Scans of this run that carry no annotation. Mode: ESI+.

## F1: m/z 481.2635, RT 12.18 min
221.158  0.45
227.136  0.38
243.141  0.34
254.303  0.46
258.295  0.36
260.298  0.38
268.326  0.38
276.201  0.38
286.332  0.34
306.910  0.41
317.155  0.34
318.080  0.34
347.992  0.40
379.223  0.54
411.264  0.34
415.895  0.40
426.684  0.44
440.196  0.36
441.331  1.00
446.322  0.37
471.458  0.38
479.568  0.33

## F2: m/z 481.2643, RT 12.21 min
102.037  0.32
159.197  0.32
184.188  0.43
226.965  0.37
227.136  0.34
253.294  0.34
254.303  0.30
259.131  0.34
267.202  0.32
296.326  0.41
311.238  0.34
317.105  0.31
343.786  0.34
391.231  0.39
441.331  1.00
442.347  0.46
467.306  0.32
478.571  0.51
478.820  0.34
479.326  0.33
479.369  0.40
479.400  0.32

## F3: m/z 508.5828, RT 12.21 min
129.997  0.60
134.102  0.55
155.075  0.51
158.976  0.52
254.296  0.60
256.288  0.59
265.985  0.88
271.180  0.69
282.335  0.68
303.922  0.53
304.997  0.57
317.140  0.55
397.317  0.68
406.756  0.85
414.819  0.56
438.275  1.00
441.332  0.60
442.339  0.63
467.194  0.59
505.417  0.56
506.406  0.57
506.591  0.97

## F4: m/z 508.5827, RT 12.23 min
199.054  0.51
226.906  1.00
243.891  0.79
244.746  0.45
254.236  0.84
256.255  0.76
265.906  0.89
268.243  0.68
282.267  0.52
284.231  0.47
286.251  0.45
291.064  0.43
343.061  0.43
384.969  0.50
401.268  0.49
421.129  0.43
422.137  0.44
423.723  0.43
426.122  0.46
461.142  0.43
505.836  0.43
506.438  0.87

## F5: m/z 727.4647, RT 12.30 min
158.977  0.14
184.993  0.13
186.140  0.15
189.076  0.15
226.968  0.20
227.974  0.20
351.258  0.16
362.956  0.17
363.274  0.15
385.211  0.13
390.278  0.27
418.956  0.13
485.863  0.17
511.858  0.16
555.906  0.14
628.456  0.16
643.312  0.14
648.983  0.13
657.424  0.25
685.497  1.00
686.497  0.61
725.513  0.14

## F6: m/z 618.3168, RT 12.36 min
237.138  0.07
259.034  0.05
315.104  1.00
316.112  0.14
317.106  0.39
318.106  0.08
333.118  0.41
334.117  0.08
335.117  0.16
521.302  0.76
522.307  0.35
523.305  0.34
524.305  0.16
525.311  0.06
562.325  0.06
563.335  0.06
577.375  0.95
578.378  0.31
579.373  0.31
580.372  0.17
581.372  0.12
605.997  0.06

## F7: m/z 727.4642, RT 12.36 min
175.166  0.18
243.982  0.21
313.326  0.17
352.222  0.21
353.291  0.23
390.314  0.29
395.322  0.19
409.025  0.17
414.327  0.24
415.840  0.20
482.399  0.22
488.389  0.18
526.003  0.18
528.950  0.21
552.423  0.17
649.533  0.18
657.485  0.20
679.459  0.19
685.539  1.00
686.544  0.50
686.612  0.20
721.589  0.17

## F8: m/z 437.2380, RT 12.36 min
121.120  0.58
134.886  0.81
235.175  0.61
252.913  0.43
279.184  0.68
299.174  0.52
301.223  0.51
388.898  0.57
394.452  0.52
406.276  0.55
432.656  0.74
435.215  0.97
435.341  1.00

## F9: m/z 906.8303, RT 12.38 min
131.078  0.12
158.988  0.27
226.986  1.00
227.987  0.14
362.979  0.41
430.984  0.15
498.977  0.27
538.342  0.13
559.983  0.12
565.342  0.13
566.975  0.19
570.465  0.14
591.356  0.12
607.364  0.13
625.359  0.17
634.973  0.40
635.977  0.16
636.973  0.23
702.970  0.14
770.969  0.15
903.701  0.51
904.721  0.32

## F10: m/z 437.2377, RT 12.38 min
130.006  0.63
133.105  0.57
161.928  0.49
193.040  0.50
231.049  0.58
252.918  0.54
295.114  0.49
301.017  0.54
307.220  0.54
310.954  0.54
312.264  0.73
349.257  0.49
353.184  0.58
359.210  0.58
371.216  0.85
374.319  0.51
399.272  0.50
414.257  0.78
434.316  0.58
434.349  1.00
435.293  0.55
435.355  0.54

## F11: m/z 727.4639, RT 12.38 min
101.076  0.13
158.990  0.14
216.960  0.24
226.986  0.20
255.973  0.15
313.285  0.14
390.312  0.19
397.373  0.14
399.327  0.15
447.354  0.17
504.409  0.15
524.909  0.29
540.422  0.13
592.373  0.15
636.524  0.15
658.482  0.23
671.037  0.13
679.445  0.14
685.541  1.00
686.542  0.27
687.548  0.30
725.536  0.16

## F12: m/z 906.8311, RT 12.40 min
226.968  1.00
294.964  0.17
311.314  0.13
362.959  0.30
401.961  0.14
430.947  0.46
431.940  0.13
469.965  0.14
494.605  0.12
498.940  0.27
538.306  0.13
566.934  0.12
592.313  0.14
607.300  0.14
634.927  0.55
702.915  0.42
770.910  0.33
771.546  0.12
838.907  0.14
902.738  0.12
903.640  0.54
904.641  0.57

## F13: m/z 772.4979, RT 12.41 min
125.115  0.10
158.975  0.27
200.976  0.10
226.970  1.00
227.974  0.10
293.230  0.10
362.959  0.30
381.036  0.10
430.948  0.30
432.944  0.11
469.964  0.15
474.008  0.10
475.361  0.09
498.936  0.35
499.951  0.11
566.933  0.41
567.929  0.10
583.741  0.10
634.929  0.17
702.918  0.15
770.509  0.09
770.862  0.11

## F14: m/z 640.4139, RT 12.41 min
122.106  0.97
151.047  0.47
162.060  0.52
178.121  0.53
189.088  0.46
226.971  0.79
272.996  0.50
283.279  0.48
335.417  0.51
371.186  0.51
373.194  0.49
382.152  0.47
393.264  0.61
406.475  0.46
490.349  0.49
505.001  0.48
569.362  1.00
570.346  0.51
570.383  0.59
617.957  0.47
638.576  0.49
638.719  0.71

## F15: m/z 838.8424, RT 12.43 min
130.010  0.12
158.997  0.17
226.999  1.00
266.020  0.11
294.991  0.14
363.005  0.29
431.004  0.37
465.005  0.09
499.010  0.20
567.011  0.48
568.995  0.12
635.014  0.36
636.018  0.10
703.016  0.61
704.009  0.31
705.026  0.14
771.023  0.30
771.639  0.19
772.652  0.10
835.250  0.11
835.505  0.09
835.753  0.14

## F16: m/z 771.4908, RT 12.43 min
130.026  0.09
135.040  0.10
157.143  0.09
158.997  0.36
226.999  1.00
325.123  0.13
363.005  0.30
431.008  0.48
442.430  0.11
470.024  0.21
499.009  0.47
515.361  0.12
541.452  0.09
567.006  0.30
567.088  0.11
567.828  0.12
600.622  0.09
635.004  0.30
700.609  0.11
704.022  0.12
768.902  0.10
769.769  0.10

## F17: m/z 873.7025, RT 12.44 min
158.999  0.29
226.926  0.20
227.001  1.00
266.019  0.37
363.004  0.33
364.003  0.16
368.376  0.22
431.004  0.26
470.020  0.27
504.939  0.16
532.054  0.17
533.373  0.26
534.375  0.24
592.400  0.19
593.403  0.51
594.395  0.23
606.021  0.20
674.026  0.19
702.997  0.26
871.029  0.28
871.238  0.18
871.769  0.23

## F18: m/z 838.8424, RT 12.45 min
158.996  0.17
226.999  1.00
227.997  0.06
267.023  0.06
353.117  0.06
363.007  0.18
431.006  0.28
494.410  0.07
497.504  0.06
499.000  0.09
538.028  0.07
567.013  0.28
606.030  0.09
607.440  0.06
607.572  0.06
635.015  0.13
652.577  0.06
669.588  0.06
703.015  0.22
771.010  0.14
802.711  0.06
825.959  0.06

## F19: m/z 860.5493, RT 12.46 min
159.000  0.67
227.001  1.00
228.003  0.35
228.996  0.29
230.194  0.30
238.042  0.27
244.230  0.29
262.250  0.27
266.016  0.55
266.223  0.28
267.036  0.30
304.326  0.27
315.030  0.34
349.074  0.36
351.257  0.30
363.006  0.73
431.004  0.34
494.656  0.29
573.546  0.28
580.494  0.27
679.109  0.36
728.636  0.27

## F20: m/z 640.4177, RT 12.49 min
121.098  0.34
136.129  0.31
156.865  0.32
178.084  0.65
185.095  0.39
226.971  0.33
254.294  0.30
256.189  0.31
301.917  0.34
315.209  0.30
355.229  0.34
364.885  0.39
374.957  0.37
386.240  1.00
420.303  0.34
430.947  0.31
569.360  0.56
570.364  0.51
571.350  0.34
626.507  0.34
637.461  0.41
638.446  0.35

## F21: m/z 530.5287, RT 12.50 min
141.161  0.11
158.983  0.17
185.119  0.10
226.970  1.00
228.970  0.10
256.984  0.22
257.954  0.11
265.991  0.10
294.962  0.17
347.132  0.11
362.957  0.21
363.223  0.09
430.947  0.27
452.167  0.09
463.263  0.11
468.263  0.10
471.836  0.10
510.532  0.09
527.445  0.14
528.185  0.09
528.286  0.11
528.596  0.10

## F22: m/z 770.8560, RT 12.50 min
122.101  0.07
158.977  0.40
191.136  0.08
197.059  0.08
226.971  1.00
228.985  0.08
261.064  0.08
294.959  0.10
331.232  0.08
362.956  0.24
365.160  0.07
430.951  0.29
432.994  0.08
469.960  0.08
498.940  0.62
510.379  0.08
566.936  0.22
634.929  0.22
701.386  0.07
702.922  0.18
721.736  0.10
766.601  0.09

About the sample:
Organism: Cyanobacteria
Acquired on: maXis
Preparation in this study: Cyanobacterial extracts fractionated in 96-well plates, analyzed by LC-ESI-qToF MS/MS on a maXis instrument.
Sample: method: LC-ESI-qToF MS/MS, maXis
Project: Cyanobacteria
MassIVE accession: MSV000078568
